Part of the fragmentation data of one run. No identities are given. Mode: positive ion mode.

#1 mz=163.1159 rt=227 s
- up to 5%: 107.1289 / 127.0762
- 5 to 20%: 79.0240 / 84.0410 / 84.9596 / 89.0455 / 107.0594 / 119.0466 / 122.9850 / 128.0475 / 128.0938 / 139.0473 / 139.9817 / 145.1044 / 146.0647 / 147.9720 / 151.0661 / 152.0432 / 153.9947 / 154.9665 / 160.0764
- 20 to 50%: 149.0661
- over 50%: 163.1165

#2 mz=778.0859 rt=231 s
- 5 to 20%: 183.0381 / 201.0581 / 259.9827 / 262.0801 / 335.1674 / 337.9454 / 354.9964 / 359.2526 / 378.9376 / 394.8464 / 449.9431 / 457.1730 / 469.9420 / 572.8364 / 572.9128 / 581.1868 / 598.9480 / 626.8515 / 640.2609 / 647.4606 / 668.0600 / 670.7710 / 731.9613 / 735.9682 / 737.0714
- 20 to 50%: 778.0748
- over 50%: 693.9932 / 736.0358

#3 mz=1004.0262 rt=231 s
- 5 to 20%: 101.0682 / 165.0995 / 193.8717 / 241.9118 / 261.0829 / 264.0327 / 274.1036 / 395.0073 / 426.0339 / 507.8262 / 519.5085 / 523.9154 / 634.4250 / 672.7458 / 673.7259 / 723.9536 / 732.8696 / 741.9712 / 772.3792 / 789.9874 / 798.4236 / 825.0588 / 834.0999 / 891.4711 / 922.0170 / 944.9898 / 955.6151
- over 50%: 943.9891

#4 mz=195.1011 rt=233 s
- 5 to 20%: 137.0928 / 173.9851 / 186.0531 / 188.9701
- 20 to 50%: 99.9881 / 107.0485 / 113.9682 / 117.9284 / 121.0019 / 121.1031 / 126.9949 / 131.0044 / 135.0076 / 135.0482 / 135.9662 / 136.0496 / 154.9914 / 155.1443 / 159.0860 / 163.1115 / 170.9716 / 185.1227 / 193.1238
- over 50%: 195.1004

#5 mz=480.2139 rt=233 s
- 5 to 20%: 80.9968 / 120.0792 / 131.0798 / 141.0025 / 142.0371 / 147.0043 / 168.1050 / 176.9760 / 194.0765 / 197.1064 / 212.1346 / 225.1104 / 267.1172 / 269.1406 / 275.1707 / 291.1320 / 302.9364 / 332.0735 / 338.0084 / 345.1026 / 349.1683 / 390.7946 / 418.9037 / 441.5126 / 452.2213 / 477.0006
- 20 to 50%: 392.1953
- over 50%: 480.2110

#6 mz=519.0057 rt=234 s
- 5 to 20%: 123.0829 / 232.9189 / 288.9400 / 292.9785 / 305.2533 / 309.9051 / 351.2929 / 375.2551 / 377.8788 / 385.4237 / 397.4155 / 407.8316 / 423.0032 / 455.0006 / 460.4990 / 466.1397 / 480.4663 / 494.7905 / 499.0264 / 499.2251 / 506.3061 / 507.4462 / 507.9975 / 508.5261 / 516.4194
- 20 to 50%: 516.5131
- over 50%: 498.4879 / 507.5022

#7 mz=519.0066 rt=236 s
- 5 to 20%: 169.9906 / 229.9270 / 235.0631 / 239.0727 / 240.8645 / 280.9572 / 299.0648 / 300.1290 / 315.0158 / 321.9290 / 331.1556 / 359.1358 / 382.2116 / 386.9778 / 400.0296 / 442.4893 / 449.7770 / 450.0628 / 453.9436 / 456.1880 / 470.4977 / 475.1006 / 489.9852 / 498.9915 / 507.9939 / 519.0120
- 20 to 50%: 498.4905
- over 50%: 507.5002

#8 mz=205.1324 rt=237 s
- 5 to 20%: 76.0289 / 97.0133 / 107.0530 / 145.1039 / 146.1097 / 147.0019 / 147.0673 / 152.9521 / 167.0798 / 169.1253 / 171.0690 / 180.9854 / 197.0019
- 20 to 50%: 163.1149 / 178.1223 / 181.1250
- over 50%: 205.1350

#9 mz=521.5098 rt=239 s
- 5 to 20%: 174.0191 / 210.8627 / 229.9184 / 230.8951 / 230.9658 / 315.1493 / 339.1122 / 341.8593 / 344.8529 / 351.1343 / 374.0332 / 387.1716 / 437.4979 / 451.4816 / 452.5201 / 468.4773 / 489.5961 / 498.6744 / 498.6931 / 498.9924 / 499.5067 / 502.2722 / 507.3671 / 510.0038 / 516.5021
- 20 to 50%: 507.9988
- over 50%: 498.4944 / 507.4973

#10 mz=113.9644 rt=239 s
- 5 to 20%: 100.0278 / 105.0281
- over 50%: 113.9631

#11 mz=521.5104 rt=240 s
- 5 to 20%: 83.0864 / 95.0070 / 150.9809 / 156.0047 / 233.0576 / 251.8600 / 259.9392 / 284.0284 / 305.2452 / 333.0508 / 339.9788 / 346.9474 / 371.1521 / 388.8024 / 431.9485 / 442.4766 / 463.9719 / 480.4803 / 497.0009 / 510.0142 / 517.0045
- 20 to 50%: 451.4901 / 498.9931 / 509.4991 / 516.4980
- over 50%: 498.4926 / 507.4999 / 507.9991

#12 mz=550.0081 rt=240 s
- 5 to 20%: 115.9568 / 167.0233 / 245.9806 / 286.8633 / 317.1994 / 353.9095 / 382.9836 / 397.1020 / 404.4942 / 438.6826 / 453.8861 / 453.9482 / 479.9733 / 520.5101 / 528.4526 / 536.9985 / 540.5106
- 20 to 50%: 470.9907 / 480.4845 / 498.4915 / 499.0018 / 507.9993 / 509.9931 / 519.0135 / 526.5082 / 527.4955
- over 50%: 507.4881 / 526.9900

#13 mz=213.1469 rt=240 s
- up to 5%: 97.0526 / 127.0941 / 131.9311 / 154.9966 / 158.0488 / 172.9949 / 181.0030 / 193.9866 / 198.0143
- 5 to 20%: 87.0822 / 100.0539 / 109.0307 / 125.9878 / 128.0005 / 144.0013 / 149.0531 / 149.9305 / 151.1485 / 155.0664 / 156.1042 / 162.0110 / 170.9980 / 180.0419 / 190.9567 / 191.0856 / 192.9808
- 20 to 50%: 84.9591
- over 50%: 213.1458

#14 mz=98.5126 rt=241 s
- 5 to 20%: 78.0014 / 96.9926
- 20 to 50%: 87.0041
- over 50%: 96.0098

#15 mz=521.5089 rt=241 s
- 5 to 20%: 109.0641 / 153.0880 / 184.9568 / 198.9665 / 226.9590 / 227.9281 / 236.9566 / 237.1476 / 239.1221 / 280.9054 / 300.0670 / 330.9700 / 347.9155 / 403.9035 / 419.0222 / 425.2278 / 428.1505 / 441.8215 / 442.9900 / 480.5087 / 499.4925 / 500.4828 / 512.5188 / 516.5109 / 519.2818
- 20 to 50%: 498.9862
- over 50%: 498.4941 / 507.4953

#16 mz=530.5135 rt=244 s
- 5 to 20%: 95.0075 / 121.1005 / 163.1111 / 170.0001 / 175.1496 / 182.0524 / 197.1337 / 201.1646 / 203.1447 / 211.1457 / 215.1462 / 241.9905 / 256.0919 / 260.0748 / 276.8874 / 286.8380 / 311.1453 / 361.0061 / 445.0133 / 480.0858 / 487.0107 / 487.2928 / 498.4991 / 500.0008
- 20 to 50%: 339.2717 / 415.3071 / 507.5027
- over 50%: 414.3020

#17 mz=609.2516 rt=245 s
- 5 to 20%: 173.1343 / 187.0466 / 198.9404 / 223.8965 / 245.9810 / 296.0531 / 398.2472 / 401.0387 / 444.2795 / 474.0800 / 484.5600 / 550.1850 / 561.5292 / 571.0443 / 587.2254
- 20 to 50%: 84.0465 / 377.0760 / 408.2570 / 425.0125 / 426.2604 / 453.2386 / 515.1806 / 552.2302 / 568.2320 / 569.2371 / 586.2390
- over 50%: 452.2464 / 470.2539

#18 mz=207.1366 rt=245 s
- up to 5%: 155.9727 / 162.1307 / 164.0125 / 164.9630 / 165.0368 / 167.0522 / 170.9922 / 183.1243 / 185.0213 / 185.0485
- 5 to 20%: 84.9589 / 133.0206 / 133.0620 / 143.9998 / 146.1030 / 153.9617 / 165.1150 / 167.0703 / 167.1081
- over 50%: 207.1376

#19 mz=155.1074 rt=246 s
- 5 to 20%: 95.0873 / 96.0196 / 98.9716 / 109.1003 / 110.1071 / 127.0805 / 133.0350 / 137.0979 / 139.8144 / 153.0036
- 20 to 50%: 113.9676
- over 50%: 155.1090

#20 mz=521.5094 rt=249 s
- 5 to 20%: 177.9821 / 192.0052 / 227.0246 / 228.9148 / 244.1149 / 250.9072 / 275.1299 / 283.1108 / 299.0112 / 300.0602 / 306.9083 / 319.2396 / 330.8832 / 378.1331 / 400.0489 / 407.2628 / 442.4711 / 448.4576 / 451.4958 / 497.2176 / 499.4853 / 500.4992 / 508.0230 / 516.5054
- 20 to 50%: 196.9778 / 229.9253 / 498.4915
- over 50%: 507.4942

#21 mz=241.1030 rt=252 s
- up to 5%: 199.1325 / 201.0714 / 223.1718
- 5 to 20%: 84.0457 / 95.0501 / 95.0879 / 121.1060 / 124.0828 / 140.9719 / 153.0904 / 158.9456 / 160.9815 / 167.1101 / 169.0485 / 173.0007 / 178.0038 / 189.1332 / 204.0191 / 205.1200 / 213.9754 / 215.0173 / 217.1158 / 218.0288 / 224.1642 / 233.0403 / 235.0095 / 239.1629
- over 50%: 241.1057

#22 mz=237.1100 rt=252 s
- up to 5%: 195.0854
- 5 to 20%: 114.9692 / 121.0616 / 123.0392 / 123.0787 / 123.1186 / 130.9996 / 135.0066 / 137.0736 / 152.0538 / 179.0932 / 194.0776 / 196.0460 / 196.1332 / 196.9371 / 197.0585 / 199.0301 / 210.0160 / 215.0073 / 217.0913 / 219.1282 / 235.0975
- over 50%: 237.1116

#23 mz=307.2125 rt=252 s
- 5 to 20%: 98.9772 / 99.9854 / 110.9756 / 111.1136 / 123.0464 / 161.0980 / 162.9981 / 164.0355 / 171.0081 / 173.0611 / 179.0659 / 204.0173 / 206.1107 / 215.0587 / 224.1191 / 238.9415 / 242.9794 / 249.0268 / 265.0986 / 271.0455 / 271.8830 / 285.1439 / 285.1740 / 305.1581
- 20 to 50%: 162.0086 / 239.1126 / 305.2523
- over 50%: 307.2110

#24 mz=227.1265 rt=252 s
- 5 to 20%: 114.9605 / 123.1132 / 125.9656 / 125.9846 / 132.0519 / 137.0593 / 143.0679 / 143.9918 / 149.1327 / 152.1298 / 155.0557 / 162.1324 / 169.9992 / 181.0362 / 181.9483 / 183.0277 / 183.9853 / 187.0389 / 205.0114 / 209.1524
- 20 to 50%: 75.0298 / 84.9583 / 136.0071 / 176.9893 / 203.0209 / 206.0323 / 221.0385
- over 50%: 227.1252

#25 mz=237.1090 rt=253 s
- 5 to 20%: 90.9772 / 95.0152 / 97.9922 / 145.0833 / 158.9579 / 161.0977 / 169.0146 / 173.8989 / 197.9819 / 199.0613 / 203.0643 / 212.0420 / 212.9780 / 213.9221 / 220.2153 / 227.0627 / 229.2258 / 231.0465
- 20 to 50%: 96.0059 / 107.0307 / 108.9752 / 117.0563 / 173.0735 / 197.1225 / 214.0738 / 229.1598
- over 50%: 237.1067

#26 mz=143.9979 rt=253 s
- 20 to 50%: 115.9535 / 126.0860 / 135.0007
- over 50%: 75.0276 / 84.9582 / 102.9657 / 103.0558 / 104.0101 / 114.9712 / 116.1028 / 116.9595 / 121.9717 / 122.0174 / 125.0214 / 125.9655 / 125.9855 / 127.0257 / 144.0014

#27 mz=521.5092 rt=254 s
- 5 to 20%: 263.0505 / 345.0117 / 356.0265 / 358.0375 / 397.0753 / 431.0397 / 434.9360 / 458.0325 / 471.3506 / 480.4980 / 509.3099
- 20 to 50%: 189.0062 / 206.8974 / 227.9549 / 253.9088 / 338.9307 / 341.0229 / 377.2234 / 396.8198 / 397.2188 / 433.9400 / 444.8228 / 453.9588 / 469.8942 / 507.6858
- over 50%: 498.4975 / 507.5037 / 507.9980

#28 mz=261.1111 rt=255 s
- up to 5%: 195.9988
- 5 to 20%: 123.1157 / 143.0950 / 145.0687 / 152.9249 / 160.0611 / 163.0774 / 164.9324 / 174.0482 / 175.0172 / 179.0829 / 180.0202 / 181.0385 / 194.9909 / 196.7857 / 196.9932 / 219.0179 / 223.9801 / 236.8786 / 244.1500 / 251.0225 / 257.0301
- over 50%: 261.1112

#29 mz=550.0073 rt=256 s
- 5 to 20%: 159.0137 / 175.9888 / 188.9880 / 204.9634 / 227.9331 / 299.9271 / 339.9372 / 415.9822 / 433.1643 / 433.9331 / 487.0399 / 498.4961 / 507.4885 / 510.0054 / 536.9888 / 538.2020
- 20 to 50%: 115.9586 / 133.9709 / 341.1212 / 518.5137 / 519.0052 / 519.5081 / 526.5062 / 527.5092 / 527.9927 / 531.4971 / 539.5095
- over 50%: 526.9917

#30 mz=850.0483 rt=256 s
- up to 5%: 161.0388 / 185.9490 / 194.7731 / 221.0917 / 227.9295 / 236.9631 / 246.9203 / 252.9456 / 319.9399 / 332.9392 / 377.0108 / 429.9563 / 432.9216 / 451.9518 / 543.9565 / 556.3858 / 563.9874 / 584.9620 / 622.0281 / 785.6012 / 807.9108 / 809.9955 / 810.0416
- 5 to 20%: 175.9896 / 245.9324 / 675.9857 / 809.0031
- over 50%: 807.9991

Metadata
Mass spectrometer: maXis 4G
Run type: blank
Study: Nobel twin study blood plasma
